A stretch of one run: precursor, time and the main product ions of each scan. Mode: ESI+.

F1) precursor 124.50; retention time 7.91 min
58.0635 : 611, 59.0497 : 249, 59.0713 : 272, 65.0378 : 158, 69.0682 : 89, 70.0625 : 84
72.0826 : 99, 73.0646 : 172, 79.0523 : 95, 91.0538 : 185, 93.0568 : 93, 109.0097 : 81
114.0947 : 96, 117.0695 : 89, 118.0867 : 1000, 120.0807 : 78, 121.0290 : 150, 122.0939 : 93

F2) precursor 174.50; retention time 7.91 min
73.0644 : 294, 79.0532 : 248, 84.9607 : 273, 91.0552 : 297, 107.0481 : 221, 115.0542 : 246
118.0666 : 419, 124.0884 : 219, 133.0689 : 302, 135.0421 : 563, 146.0623 : 247, 149.0242 : 763
151.1148 : 343, 162.1138 : 1000, 163.0350 : 494, 163.0850 : 261, 163.1255 : 250, 170.0962 : 257

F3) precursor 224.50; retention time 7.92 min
69.0705 : 197, 91.0538 : 193, 129.0670 : 233, 130.0509 : 245, 145.0996 : 202, 147.0790 : 200
149.0239 : 764, 159.0678 : 255, 165.0565 : 217, 177.0526 : 172, 188.0770 : 155, 203.1438 : 175
205.1605 : 1000, 206.1618 : 242, 214.1452 : 264, 219.1803 : 228, 220.1833 : 192, 222.1121 : 221

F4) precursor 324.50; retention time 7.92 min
133.0883 : 807, 157.0997 : 413, 195.1202 : 449, 221.1294 : 466, 289.1216 : 561, 291.1169 : 447
297.1552 : 596, 301.1413 : 1000, 302.1379 : 500, 303.1530 : 372, 304.2018 : 863, 305.1577 : 776
311.2080 : 756, 315.1369 : 583, 316.1208 : 407, 317.1231 : 440, 318.1221 : 498, 321.1425 : 383

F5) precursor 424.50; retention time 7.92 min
86.0595 : 157, 87.0436 : 97, 89.0592 : 235, 133.0865 : 421, 177.1145 : 202, 221.1367 : 147
295.1040 : 137, 398.7545 : 101, 399.2365 : 146, 401.2345 : 114, 404.7543 : 150, 409.1864 : 186
411.2264 : 205, 415.2574 : 1000, 416.2526 : 298, 417.2605 : 98, 418.2582 : 100, 419.7609 : 101

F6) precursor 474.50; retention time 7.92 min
86.0586 : 45, 87.0430 : 54, 89.0583 : 265, 133.0850 : 587, 134.0876 : 52, 177.1123 : 331
221.1372 : 125, 265.1641 : 84, 309.1897 : 48, 341.0152 : 62, 371.2284 : 75, 415.2549 : 99
445.1235 : 49, 453.2089 : 100, 455.2480 : 114, 459.2800 : 1000, 460.2845 : 458, 461.2869 : 134

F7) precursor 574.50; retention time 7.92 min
89.0581 : 87, 133.0849 : 180, 155.0692 : 107, 177.1112 : 92, 261.1334 : 53, 305.1579 : 89
349.1848 : 59, 455.2452 : 49, 499.2750 : 69, 543.2988 : 1000, 544.3036 : 488, 545.3069 : 143
560.3248 : 665, 561.3301 : 452, 562.3292 : 170, 565.2821 : 579, 566.2862 : 155, 567.2862 : 62

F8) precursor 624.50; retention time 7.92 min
445.2558 : 209, 574.2941 : 223, 586.3615 : 252, 587.3305 : 321, 588.3762 : 411, 594.3575 : 202
603.7915 : 706, 604.3186 : 1000, 604.7911 : 263, 605.3512 : 410, 606.3493 : 161, 609.3148 : 209
610.1846 : 157, 610.3598 : 599, 611.3572 : 255, 614.7816 : 266, 615.2850 : 321, 616.3372 : 183

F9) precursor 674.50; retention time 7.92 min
641.8979 : 962, 642.3978 : 1000, 642.8991 : 591, 645.3339 : 356, 648.8930 : 340, 649.3842 : 607
649.8944 : 779, 650.3889 : 784, 653.3822 : 546, 656.4070 : 427, 660.8748 : 371, 661.3894 : 414
663.3707 : 501, 664.3806 : 488, 666.3842 : 651, 667.4041 : 345, 668.3781 : 427, 671.8784 : 436

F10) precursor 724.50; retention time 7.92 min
389.1328 : 193, 445.2526 : 425, 574.2933 : 415, 575.2941 : 191, 645.3308 : 1000, 646.3357 : 378
697.4271 : 312, 697.9324 : 227, 699.4333 : 197, 700.4365 : 216, 705.4211 : 270, 705.9294 : 190
707.4016 : 320, 708.2448 : 230, 710.4067 : 363, 711.4144 : 201, 715.3837 : 189, 721.4182 : 366

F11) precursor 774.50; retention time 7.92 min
751.4127 : 202, 751.9469 : 183, 752.3104 : 1000, 752.4629 : 240, 752.8092 : 793, 752.9580 : 170
753.3089 : 406, 753.4553 : 179, 753.8147 : 212, 754.4183 : 171, 755.3195 : 226, 755.8089 : 169
763.2966 : 288, 763.7972 : 207, 768.8491 : 863, 769.3497 : 717, 769.8525 : 358, 770.3547 : 182

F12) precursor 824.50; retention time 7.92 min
796.4839 : 433, 804.4723 : 214, 805.4589 : 240, 808.4872 : 749, 808.8333 : 1000, 809.0099 : 244
809.3350 : 933, 809.5018 : 378, 809.8297 : 473, 810.4968 : 530, 811.4745 : 188, 812.4502 : 181
816.4756 : 273, 818.4709 : 881, 819.4733 : 579, 820.4908 : 361, 821.4752 : 221, 822.4985 : 179

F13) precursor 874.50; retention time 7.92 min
838.5011 : 385, 839.4919 : 308, 850.4888 : 352, 852.5288 : 716, 854.5003 : 536, 855.4871 : 359
856.4634 : 292, 858.4643 : 354, 859.4738 : 354, 860.4920 : 1000, 861.5109 : 447, 862.4925 : 648
863.5283 : 453, 864.4655 : 737, 864.5196 : 271, 865.4604 : 712, 869.4776 : 289, 874.4971 : 283

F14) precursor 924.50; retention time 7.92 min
901.5115 : 488, 902.5211 : 437, 905.5488 : 798, 906.4811 : 543, 906.5506 : 410, 907.4741 : 384
907.5503 : 800, 908.5270 : 1000, 909.5129 : 589, 911.5096 : 393, 914.1976 : 501, 914.5175 : 599
915.5253 : 439, 916.5258 : 395, 918.5081 : 411, 919.5554 : 736, 921.5148 : 575, 922.5388 : 405

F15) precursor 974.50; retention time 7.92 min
950.5743 : 259, 951.4014 : 795, 951.9972 : 210, 952.4118 : 481, 952.9866 : 251, 953.5057 : 316
954.0410 : 158, 954.5362 : 165, 959.5435 : 931, 960.5562 : 619, 961.4982 : 210, 962.5427 : 189
963.5537 : 185, 964.5925 : 200, 965.5343 : 193, 969.5699 : 155, 971.5563 : 1000, 972.5607 : 437

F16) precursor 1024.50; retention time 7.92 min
1001.5571 : 182, 1002.5399 : 123, 1003.5361 : 488, 1004.5558 : 367, 1005.5415 : 473, 1006.5551 : 288
1007.5399 : 141, 1008.5449 : 77, 1009.5537 : 100, 1012.5955 : 85, 1015.5582 : 101, 1016.5724 : 132
1017.5388 : 197, 1018.5800 : 225, 1019.5589 : 200, 1020.5160 : 1000, 1021.5148 : 592, 1022.5323 : 223

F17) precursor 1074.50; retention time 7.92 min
1052.9858 : 151, 1053.6184 : 193, 1054.5962 : 346, 1055.5999 : 277, 1056.6068 : 999, 1057.6183 : 595
1058.6232 : 181, 1060.5447 : 152, 1060.6426 : 813, 1061.5946 : 173, 1061.6661 : 299, 1062.6227 : 367
1065.4443 : 179, 1069.4032 : 181, 1069.5988 : 160, 1070.6312 : 1000, 1071.6183 : 663, 1072.6038 : 405

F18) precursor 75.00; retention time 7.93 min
53.0028 : 164, 53.0416 : 117, 55.0592 : 14, 58.0283 : 20, 58.0663 : 30, 58.8709 : 30
59.0492 : 1000, 60.0486 : 169, 60.0802 : 70, 60.9774 : 30, 61.0401 : 225, 63.9969 : 20
65.0371 : 10, 69.0454 : 155, 70.0679 : 32, 72.0446 : 16, 72.0808 : 54

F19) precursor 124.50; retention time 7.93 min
55.0547 : 70, 58.0656 : 489, 59.0498 : 207, 59.0727 : 215, 65.0382 : 103, 69.0703 : 99
70.0661 : 88, 72.0817 : 89, 73.0664 : 171, 79.0544 : 106, 83.0588 : 76, 84.0817 : 81
91.0523 : 162, 105.0709 : 91, 107.0805 : 92, 118.0874 : 1000, 119.0884 : 134, 121.0289 : 237

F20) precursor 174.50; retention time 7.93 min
77.0388 : 497, 107.0486 : 358, 115.0566 : 469, 117.0648 : 387, 118.0665 : 501, 120.0809 : 544
133.0643 : 346, 135.0451 : 726, 145.0660 : 346, 149.0258 : 959, 152.0616 : 328, 156.0817 : 359
157.0947 : 345, 162.1132 : 1000, 163.0390 : 590, 163.1191 : 352, 169.0723 : 343, 170.1001 : 376

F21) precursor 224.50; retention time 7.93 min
77.0369 : 168, 91.0524 : 228, 93.0690 : 302, 129.0667 : 383, 130.0487 : 565, 145.0999 : 188
149.0220 : 801, 155.0701 : 185, 159.0686 : 218, 165.0526 : 323, 177.1262 : 246, 205.1577 : 1000
211.1406 : 154, 214.0922 : 193, 214.1402 : 163, 217.1776 : 224, 219.1716 : 165, 220.1816 : 434

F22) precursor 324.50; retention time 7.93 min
86.0610 : 627, 89.0583 : 715, 111.1156 : 430, 133.0857 : 706, 177.1105 : 631, 197.9262 : 669
199.1613 : 495, 217.1032 : 631, 289.1160 : 957, 299.2304 : 465, 301.1350 : 1000, 303.1397 : 451
304.2029 : 849, 305.1609 : 590, 305.2042 : 453, 311.2151 : 499, 317.1109 : 583, 321.1402 : 585

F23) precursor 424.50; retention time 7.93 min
86.0604 : 172, 89.0601 : 182, 131.0767 : 108, 133.0856 : 327, 177.1122 : 218, 341.0197 : 120
404.2235 : 117, 404.7562 : 104, 407.1698 : 109, 409.1830 : 288, 409.7430 : 107, 411.2215 : 184
412.2315 : 126, 413.2590 : 140, 415.2556 : 1000, 416.2552 : 379, 418.7439 : 125, 419.1767 : 111

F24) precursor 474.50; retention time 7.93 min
89.0579 : 250, 133.0840 : 528, 134.0883 : 51, 177.1110 : 343, 221.1373 : 122, 265.1635 : 87
309.1905 : 70, 327.2006 : 49, 353.2155 : 55, 371.2292 : 72, 415.2517 : 99, 445.1178 : 53
453.2106 : 110, 454.2826 : 60, 455.2486 : 113, 459.2773 : 1000, 460.2817 : 430, 461.2844 : 134

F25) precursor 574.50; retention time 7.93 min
89.0601 : 81, 133.0857 : 209, 155.0703 : 115, 177.1123 : 99, 287.1505 : 56, 305.1603 : 85
349.1878 : 59, 455.2497 : 56, 499.2770 : 73, 543.3000 : 1000, 544.3049 : 509, 545.3068 : 151
560.3264 : 646, 561.3317 : 438, 562.3335 : 170, 565.2845 : 764, 566.2888 : 206, 567.2845 : 64

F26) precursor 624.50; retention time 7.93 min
445.2503 : 260, 574.2930 : 301, 587.3311 : 319, 588.3705 : 374, 601.3564 : 257, 603.7931 : 940
604.3365 : 1000, 604.7922 : 353, 605.3483 : 568, 608.3411 : 230, 609.3199 : 240, 610.1857 : 227
610.3557 : 933, 611.3537 : 403, 613.3281 : 276, 614.7836 : 352, 615.2857 : 444, 616.3360 : 338

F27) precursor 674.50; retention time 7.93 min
641.8962 : 949, 642.3975 : 879, 645.3292 : 587, 649.3679 : 768, 649.8939 : 689, 650.3962 : 1000
651.3782 : 473, 652.8871 : 385, 653.3940 : 516, 655.3951 : 416, 660.8784 : 806, 661.3802 : 539
663.3785 : 407, 666.3809 : 803, 667.4089 : 389, 668.3785 : 419, 669.3756 : 475, 671.8773 : 423

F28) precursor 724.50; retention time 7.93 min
389.1279 : 170, 445.2512 : 494, 574.2941 : 522, 575.2963 : 212, 645.3303 : 1000, 646.3335 : 384
697.4258 : 204, 697.9266 : 206, 700.4398 : 178, 705.4241 : 285, 705.9271 : 199, 707.3989 : 316
708.2518 : 221, 709.4200 : 214, 710.4035 : 356, 711.4113 : 238, 721.4210 : 374, 722.4201 : 189

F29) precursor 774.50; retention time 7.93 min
645.3265 : 186, 750.3873 : 289, 751.3993 : 332, 752.3109 : 1000, 752.4584 : 195, 752.8127 : 800
752.9630 : 186, 753.3147 : 480, 753.4339 : 410, 754.4332 : 233, 755.3110 : 190, 758.4167 : 194
763.2988 : 315, 763.8005 : 274, 768.8550 : 750, 769.3553 : 698, 769.8574 : 372, 771.3620 : 281

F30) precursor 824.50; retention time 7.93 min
796.4910 : 318, 804.4587 : 307, 807.4702 : 255, 807.9798 : 229, 808.4931 : 831, 808.8350 : 863
809.3363 : 1000, 809.4954 : 427, 809.8256 : 401, 810.4741 : 433, 815.4752 : 326, 815.9811 : 216
816.4841 : 295, 818.4777 : 843, 819.4778 : 439, 820.4760 : 366, 821.4291 : 260, 822.4745 : 293

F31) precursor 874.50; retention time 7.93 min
850.4890 : 217, 851.4341 : 181, 853.0030 : 181, 855.4948 : 290, 858.4850 : 218, 860.0055 : 242
860.4911 : 741, 861.0165 : 202, 861.4993 : 291, 862.5017 : 344, 863.5093 : 268, 864.0281 : 271
864.4822 : 1000, 865.4642 : 321, 866.4888 : 475, 871.5024 : 248, 872.0074 : 228, 874.4947 : 257

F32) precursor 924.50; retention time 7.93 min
901.5002 : 611, 904.4994 : 337, 905.5470 : 471, 906.4652 : 315, 906.5522 : 488, 907.5488 : 1000
908.4875 : 395, 908.5536 : 648, 909.4735 : 434, 910.4630 : 315, 913.8434 : 394, 914.1836 : 458
914.5133 : 583, 915.5247 : 427, 918.4928 : 618, 919.5702 : 309, 920.5582 : 666, 921.5196 : 958

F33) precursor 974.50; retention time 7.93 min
949.5699 : 256, 950.5652 : 171, 951.4075 : 599, 951.9888 : 171, 952.4102 : 527, 953.5069 : 418
954.0174 : 171, 954.5267 : 178, 959.5502 : 833, 960.5591 : 422, 961.5201 : 409, 962.5195 : 236
963.5343 : 219, 964.5159 : 151, 965.5499 : 244, 967.5388 : 172, 971.5599 : 1000, 972.5472 : 540

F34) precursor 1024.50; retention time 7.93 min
1001.4964 : 69, 1001.5706 : 176, 1002.5948 : 72, 1003.5397 : 499, 1004.5023 : 105, 1004.5648 : 185
1005.5380 : 499, 1006.5425 : 275, 1007.5508 : 150, 1008.4299 : 72, 1016.6005 : 78, 1017.5518 : 137
1018.5523 : 100, 1019.6165 : 84, 1020.5047 : 1000, 1021.5200 : 634, 1022.4371 : 71, 1022.5113 : 237

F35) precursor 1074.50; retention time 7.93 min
1022.3436 : 235, 1052.6190 : 175, 1054.5135 : 259, 1054.5974 : 343, 1055.6191 : 241, 1056.6097 : 751
1057.5936 : 964, 1058.5983 : 231, 1059.1251 : 175, 1059.6237 : 333, 1060.6495 : 744, 1061.6517 : 612
1062.6707 : 223, 1064.5273 : 307, 1068.5800 : 176, 1070.6212 : 1000, 1071.6328 : 793, 1072.5841 : 662

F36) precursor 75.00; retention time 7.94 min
51.0214 : 60, 53.0011 : 165, 53.0387 : 27, 56.0482 : 24, 56.9644 : 39, 58.0650 : 21
59.0489 : 1000, 60.0451 : 26, 60.0781 : 29, 61.0278 : 135, 61.0426 : 57, 65.0365 : 25
69.0430 : 149, 70.0435 : 40, 70.0660 : 31, 71.0668 : 35, 72.0442 : 58, 72.0775 : 62

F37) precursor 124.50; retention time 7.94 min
58.0656 : 755, 59.0503 : 236, 59.0726 : 313, 65.0404 : 241, 70.0645 : 96, 72.0813 : 102
73.0644 : 182, 77.0389 : 132, 79.0571 : 138, 91.0546 : 178, 109.0724 : 148, 115.0509 : 90
117.0678 : 131, 118.0861 : 1000, 119.0844 : 127, 120.0827 : 97, 121.0290 : 180, 122.0956 : 103

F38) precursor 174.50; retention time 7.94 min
58.0655 : 320, 73.0640 : 342, 77.0376 : 301, 93.0666 : 396, 107.0828 : 337, 118.0639 : 474
130.0690 : 605, 133.0647 : 385, 135.0450 : 398, 135.1069 : 307, 149.0233 : 763, 152.1451 : 367
157.0928 : 460, 162.1135 : 1000, 163.0360 : 416, 163.1159 : 402, 170.1029 : 312, 171.1017 : 279

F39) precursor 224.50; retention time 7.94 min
93.0670 : 172, 129.0667 : 274, 130.0487 : 542, 145.0980 : 182, 147.0740 : 208, 149.0208 : 867
159.0620 : 372, 165.0522 : 270, 173.0818 : 226, 175.0792 : 209, 177.0508 : 165, 205.1573 : 1000
214.1422 : 312, 215.1323 : 171, 216.1543 : 207, 217.1045 : 248, 219.1685 : 204, 220.1772 : 378

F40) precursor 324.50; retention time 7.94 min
87.0445 : 307, 89.0602 : 373, 112.8979 : 299, 173.0919 : 308, 175.0917 : 321, 197.9291 : 436
217.1003 : 456, 241.1634 : 466, 272.1109 : 325, 289.1200 : 478, 301.1229 : 718, 303.1450 : 684
304.2008 : 1000, 305.2165 : 410, 309.1155 : 361, 311.2087 : 630, 317.1102 : 486, 322.1323 : 334

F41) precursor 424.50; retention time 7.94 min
86.0577 : 147, 89.0584 : 234, 133.0845 : 464, 149.0217 : 109, 175.0941 : 116, 177.1128 : 141
185.1156 : 117, 221.0827 : 169, 327.2101 : 152, 390.2415 : 159, 396.7566 : 122, 405.7598 : 124
406.2612 : 165, 409.1858 : 268, 411.2234 : 174, 412.2340 : 177, 415.2507 : 1000, 416.2487 : 346

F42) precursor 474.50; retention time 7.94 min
89.0582 : 231, 133.0841 : 478, 134.0883 : 46, 177.1115 : 291, 221.1369 : 98, 265.1612 : 64
309.1898 : 47, 341.0177 : 70, 371.2262 : 59, 415.2531 : 77, 445.1228 : 55, 453.2076 : 107
454.2856 : 65, 455.2463 : 70, 459.2783 : 1000, 460.2844 : 423, 461.2838 : 131, 462.2843 : 43

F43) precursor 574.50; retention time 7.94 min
89.0598 : 81, 133.0853 : 197, 155.0705 : 113, 177.1117 : 95, 261.1328 : 60, 305.1599 : 74
349.1866 : 61, 455.2488 : 63, 499.2751 : 79, 543.3005 : 1000, 544.3056 : 495, 545.3084 : 130
560.3265 : 645, 561.3298 : 421, 562.3317 : 151, 565.2827 : 719, 566.2866 : 217, 567.2869 : 79

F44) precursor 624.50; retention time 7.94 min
574.2914 : 339, 587.3200 : 394, 588.3668 : 386, 603.7917 : 866, 604.3328 : 992, 604.7908 : 301
605.3420 : 573, 608.3406 : 245, 609.3134 : 247, 610.1883 : 268, 610.3554 : 1000, 611.3577 : 435
612.3439 : 254, 614.7814 : 280, 615.2794 : 368, 616.3326 : 307, 620.3601 : 296, 622.7690 : 247

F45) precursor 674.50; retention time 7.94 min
641.8915 : 1000, 642.3965 : 870, 649.3771 : 443, 649.8952 : 708, 650.3945 : 744, 652.3744 : 392
653.3911 : 440, 654.3739 : 433, 655.4030 : 410, 656.3864 : 484, 660.8790 : 654, 661.3741 : 687
664.3737 : 417, 666.3782 : 707, 667.4019 : 423, 669.3810 : 409, 671.8691 : 441, 672.3559 : 495

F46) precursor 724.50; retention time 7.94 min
445.2518 : 431, 574.2919 : 474, 645.3308 : 1000, 646.3365 : 476, 697.4296 : 443, 697.9318 : 290
698.4310 : 220, 699.4384 : 318, 700.4451 : 263, 705.4233 : 298, 705.9254 : 239, 707.4001 : 302
708.4108 : 219, 709.4127 : 223, 710.4125 : 362, 711.4196 : 298, 721.4169 : 353, 722.4124 : 300

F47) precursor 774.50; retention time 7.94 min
750.3878 : 343, 751.3937 : 408, 752.3143 : 1000, 752.4492 : 197, 752.8159 : 858, 752.9590 : 274
753.3149 : 501, 753.4381 : 475, 753.8115 : 208, 754.4265 : 327, 755.3196 : 199, 763.3023 : 395
763.8065 : 243, 768.8530 : 817, 769.3547 : 747, 769.8567 : 323, 771.3619 : 710, 772.3665 : 210

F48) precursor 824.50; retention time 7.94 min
796.4997 : 560, 797.4963 : 336, 804.4635 : 332, 804.9725 : 247, 807.4683 : 192, 808.4973 : 638
808.8376 : 555, 809.3408 : 768, 809.4989 : 409, 809.8371 : 326, 810.3445 : 274, 810.5004 : 525
815.9940 : 220, 816.4787 : 405, 817.4864 : 214, 818.4857 : 1000, 819.4808 : 656, 820.5032 : 237

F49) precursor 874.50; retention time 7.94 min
834.4892 : 258, 851.4676 : 277, 852.5206 : 419, 853.5096 : 329, 854.5071 : 267, 854.9644 : 308
860.0107 : 430, 860.4753 : 809, 861.5066 : 404, 862.4791 : 568, 863.4926 : 613, 864.4673 : 1000
865.4603 : 762, 866.4914 : 326, 868.4869 : 248, 871.0184 : 264, 871.5143 : 275, 874.5029 : 481

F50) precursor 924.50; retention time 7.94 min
902.5123 : 447, 903.5331 : 320, 905.5440 : 627, 906.5044 : 1000, 907.5410 : 783, 908.4754 : 562
908.5583 : 381, 910.5040 : 461, 911.0167 : 280, 911.5030 : 334, 913.8496 : 281, 914.1898 : 321
914.5261 : 469, 916.5338 : 430, 917.5105 : 281, 919.5643 : 538, 920.5560 : 450, 921.5395 : 410

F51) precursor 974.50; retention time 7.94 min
919.5544 : 150, 949.5698 : 279, 950.5834 : 270, 951.3964 : 798, 951.5741 : 165, 952.4341 : 401
953.5273 : 244, 954.0186 : 147, 954.5261 : 274, 957.5682 : 144, 959.5546 : 816, 960.5488 : 455
961.5468 : 410, 962.5300 : 195, 965.5513 : 246, 969.5435 : 148, 971.5597 : 1000, 972.5631 : 675

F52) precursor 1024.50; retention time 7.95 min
1001.5623 : 386, 1002.5709 : 264, 1003.5706 : 576, 1004.5381 : 137, 1004.5994 : 219, 1005.5455 : 688
1006.5451 : 470, 1009.5269 : 132, 1012.4897 : 160, 1013.5717 : 260, 1016.6085 : 169, 1017.5538 : 449
1018.6221 : 251, 1019.5739 : 394, 1020.5170 : 1000, 1021.0779 : 174, 1021.5237 : 742, 1022.5200 : 271

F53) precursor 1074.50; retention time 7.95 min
1019.6332 : 167, 1054.6077 : 625, 1055.5630 : 291, 1056.5905 : 991, 1057.6089 : 665, 1058.4734 : 227
1058.6295 : 306, 1059.1079 : 311, 1060.6425 : 619, 1061.6573 : 420, 1062.2233 : 198, 1062.6444 : 178
1065.5083 : 455, 1066.3975 : 249, 1070.5416 : 172, 1070.6165 : 1000, 1071.6305 : 674, 1072.5973 : 524

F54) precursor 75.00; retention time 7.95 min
51.0217 : 26, 53.0029 : 99, 53.0392 : 36, 54.0066 : 18, 55.0536 : 60, 57.0316 : 28
58.0293 : 52, 58.0669 : 48, 59.0484 : 1000, 60.0536 : 96, 60.0809 : 78, 61.0361 : 91
65.0405 : 20, 69.0433 : 356, 70.0653 : 41, 72.0787 : 31, 73.0658 : 42

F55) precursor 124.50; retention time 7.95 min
57.0675 : 75, 58.0651 : 669, 59.0495 : 174, 59.0730 : 301, 65.0386 : 153, 67.0536 : 86
70.0650 : 125, 72.0790 : 92, 73.0646 : 179, 77.0399 : 122, 79.0534 : 104, 91.0554 : 109
93.0601 : 82, 107.0528 : 76, 108.0802 : 89, 115.0594 : 106, 118.0856 : 1000, 121.0289 : 153

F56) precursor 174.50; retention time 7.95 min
73.0660 : 262, 84.9595 : 280, 103.0393 : 315, 118.0711 : 368, 120.0817 : 287, 121.0284 : 250
135.0430 : 513, 135.0962 : 328, 149.0243 : 690, 150.0263 : 270, 151.0278 : 304, 157.0907 : 258
158.0882 : 251, 162.1134 : 1000, 163.0405 : 211, 169.0775 : 251, 170.0964 : 244, 172.1259 : 216

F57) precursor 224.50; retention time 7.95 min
69.0688 : 309, 93.0677 : 250, 129.0683 : 260, 130.0481 : 845, 145.0993 : 326, 147.0767 : 264
149.0226 : 986, 159.0622 : 250, 165.0537 : 314, 173.0840 : 222, 177.1268 : 225, 205.1568 : 1000
206.1604 : 292, 207.1711 : 315, 217.1070 : 292, 217.1888 : 242, 219.1719 : 238, 220.1836 : 351

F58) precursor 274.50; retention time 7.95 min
57.0702 : 32, 133.0907 : 46, 149.0243 : 1000, 150.0283 : 108, 151.0334 : 27, 161.0971 : 36
203.1083 : 26, 205.0858 : 104, 237.1372 : 28, 239.1499 : 37, 243.1392 : 29, 254.1422 : 32
255.1656 : 29, 259.1065 : 42, 261.1247 : 29, 267.1364 : 44, 270.2814 : 26, 272.1560 : 27

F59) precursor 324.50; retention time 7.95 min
89.0605 : 576, 114.8956 : 670, 131.0750 : 476, 133.0869 : 601, 177.1136 : 568, 217.0983 : 595
239.1468 : 462, 287.1418 : 466, 289.1244 : 960, 301.1414 : 1000, 302.1955 : 741, 304.2026 : 929
305.0840 : 522, 307.1743 : 667, 311.2092 : 693, 315.1195 : 615, 317.1214 : 514, 321.1307 : 848

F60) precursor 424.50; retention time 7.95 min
86.0605 : 233, 89.0594 : 274, 133.0854 : 380, 147.0575 : 146, 177.1119 : 181, 295.1003 : 122
365.1938 : 129, 367.2006 : 130, 404.7513 : 164, 405.1500 : 143, 405.7629 : 144, 406.2628 : 168
409.1877 : 319, 411.2339 : 186, 414.2375 : 146, 415.2525 : 1000, 416.2513 : 367, 419.7566 : 118

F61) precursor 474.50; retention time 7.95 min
89.0583 : 228, 133.0846 : 504, 134.0876 : 53, 177.1109 : 280, 221.1375 : 110, 265.1635 : 67
341.0151 : 63, 371.2260 : 59, 415.2547 : 90, 445.1201 : 68, 453.2057 : 104, 454.2881 : 66
454.7904 : 47, 455.2505 : 100, 459.2796 : 1000, 460.2857 : 423, 461.2880 : 102, 462.2875 : 41

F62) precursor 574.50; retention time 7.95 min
89.0599 : 80, 133.0858 : 188, 155.0703 : 98, 177.1120 : 94, 261.1336 : 54, 305.1599 : 77
349.1862 : 61, 455.2504 : 62, 499.2738 : 61, 543.3004 : 1000, 544.3044 : 523, 545.3093 : 154
560.3264 : 660, 561.3303 : 448, 562.3326 : 163, 565.2831 : 731, 566.2870 : 196, 567.2871 : 67

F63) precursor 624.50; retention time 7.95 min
445.2467 : 316, 574.2933 : 350, 586.3610 : 332, 587.3270 : 476, 588.3704 : 612, 594.3538 : 294
603.7941 : 914, 604.3387 : 1000, 604.7941 : 306, 605.3448 : 625, 606.3359 : 338, 610.3565 : 976
611.3594 : 420, 613.3385 : 324, 614.7791 : 282, 615.2826 : 409, 616.3347 : 316, 620.3591 : 287

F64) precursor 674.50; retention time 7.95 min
641.3975 : 379, 641.8959 : 887, 642.3983 : 1000, 642.8984 : 648, 649.3846 : 324, 649.8945 : 865
650.3854 : 850, 650.8923 : 308, 652.8855 : 337, 653.3853 : 562, 655.4009 : 327, 660.8834 : 446
661.3769 : 363, 666.3843 : 510, 667.3797 : 318, 671.3383 : 311, 671.8744 : 402, 672.3860 : 469

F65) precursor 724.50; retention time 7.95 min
445.2523 : 457, 574.2935 : 544, 645.3323 : 1000, 646.3335 : 391, 685.4268 : 251, 697.4316 : 644
697.9338 : 432, 698.4346 : 320, 699.4435 : 542, 700.4384 : 360, 704.9283 : 257, 705.4324 : 403
705.9312 : 318, 707.4002 : 299, 709.4210 : 280, 710.4169 : 469, 711.4178 : 366, 721.4207 : 416

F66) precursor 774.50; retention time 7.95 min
750.3915 : 480, 751.3945 : 416, 752.3182 : 1000, 752.4493 : 203, 752.8179 : 855, 752.9700 : 255
753.3237 : 722, 753.4610 : 297, 753.9662 : 211, 760.9639 : 263, 761.4703 : 202, 763.3052 : 366
763.8121 : 298, 768.8559 : 766, 769.3566 : 727, 769.8624 : 332, 771.3647 : 610, 772.3726 : 232

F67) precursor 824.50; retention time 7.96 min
796.4876 : 235, 804.4652 : 241, 805.4717 : 235, 806.4805 : 298, 808.4988 : 654, 808.8348 : 680
808.9987 : 236, 809.3321 : 685, 809.4976 : 392, 809.8337 : 303, 810.5012 : 544, 811.4946 : 280
815.4730 : 290, 816.4973 : 283, 818.4835 : 1000, 819.4755 : 389, 820.4802 : 330, 821.4838 : 239

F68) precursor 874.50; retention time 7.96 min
850.4657 : 323, 851.4697 : 395, 852.5190 : 469, 854.9757 : 274, 857.5043 : 275, 858.4538 : 564
859.4711 : 306, 860.0027 : 375, 860.4906 : 1000, 861.4871 : 551, 862.4658 : 669, 864.0280 : 298
864.4731 : 872, 864.5270 : 443, 865.0428 : 369, 865.4657 : 532, 867.9908 : 285, 871.5119 : 482

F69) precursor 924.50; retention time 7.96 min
901.5001 : 408, 902.5135 : 420, 903.5056 : 565, 905.5222 : 618, 906.5181 : 697, 907.5496 : 1000
908.5291 : 509, 909.4787 : 465, 914.1766 : 448, 914.5167 : 493, 915.5309 : 402, 916.0220 : 309
916.5229 : 562, 917.5486 : 271, 919.5436 : 733, 920.5428 : 594, 921.5722 : 380, 922.4942 : 330

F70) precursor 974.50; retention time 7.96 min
949.5790 : 136, 951.4122 : 608, 952.4117 : 384, 953.4226 : 129, 953.5396 : 281, 954.0256 : 174
954.5296 : 182, 959.3668 : 115, 959.5515 : 1000, 960.5611 : 604, 961.5350 : 373, 962.5728 : 145
963.6097 : 118, 965.5795 : 187, 969.5050 : 134, 971.0434 : 137, 971.5686 : 793, 972.5658 : 510

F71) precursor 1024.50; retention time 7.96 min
1000.1849 : 118, 1000.5880 : 119, 1001.0540 : 168, 1001.5743 : 228, 1002.5532 : 205, 1003.5612 : 602
1004.5341 : 202, 1005.5525 : 573, 1006.5339 : 365, 1008.5455 : 187, 1012.5120 : 206, 1015.5943 : 152
1018.6074 : 267, 1019.5724 : 433, 1020.5212 : 1000, 1021.5212 : 710, 1022.5131 : 156, 1022.5679 : 184

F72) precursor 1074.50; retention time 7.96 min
869.3366 : 177, 870.3279 : 159, 1053.5693 : 174, 1054.5829 : 356, 1054.6617 : 228, 1055.5669 : 369
1056.6039 : 671, 1057.6099 : 484, 1058.6168 : 249, 1059.5887 : 282, 1060.6635 : 491, 1061.6219 : 297
1062.6542 : 175, 1064.0815 : 174, 1064.5352 : 201, 1070.6233 : 1000, 1071.6218 : 709, 1072.6310 : 467

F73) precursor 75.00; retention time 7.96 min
51.0220 : 23, 53.0034 : 47, 53.0419 : 31, 55.0539 : 68, 56.0474 : 61, 57.0313 : 74
58.0653 : 46, 59.0499 : 1000, 60.0521 : 83, 60.0795 : 67, 61.0322 : 203, 65.0385 : 17
67.0554 : 13, 69.0436 : 216, 70.0656 : 108, 71.0444 : 27, 72.0448 : 110, 72.0781 : 60

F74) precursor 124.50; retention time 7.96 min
55.0530 : 91, 58.0642 : 488, 59.0474 : 220, 59.0721 : 194, 65.0383 : 79, 69.0687 : 81
70.0650 : 145, 72.0798 : 114, 73.0642 : 179, 77.0359 : 69, 81.0707 : 79, 91.0526 : 137
95.0519 : 79, 109.0080 : 74, 117.0677 : 70, 118.0841 : 1000, 119.0866 : 114, 121.0273 : 143

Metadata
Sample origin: Homo sapiens
Mass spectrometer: TripleTOF 5600+
Sample: material: serum; method: SWATH positive mode; clinical group: NASH with hepatocellular carcinoma
Dataset: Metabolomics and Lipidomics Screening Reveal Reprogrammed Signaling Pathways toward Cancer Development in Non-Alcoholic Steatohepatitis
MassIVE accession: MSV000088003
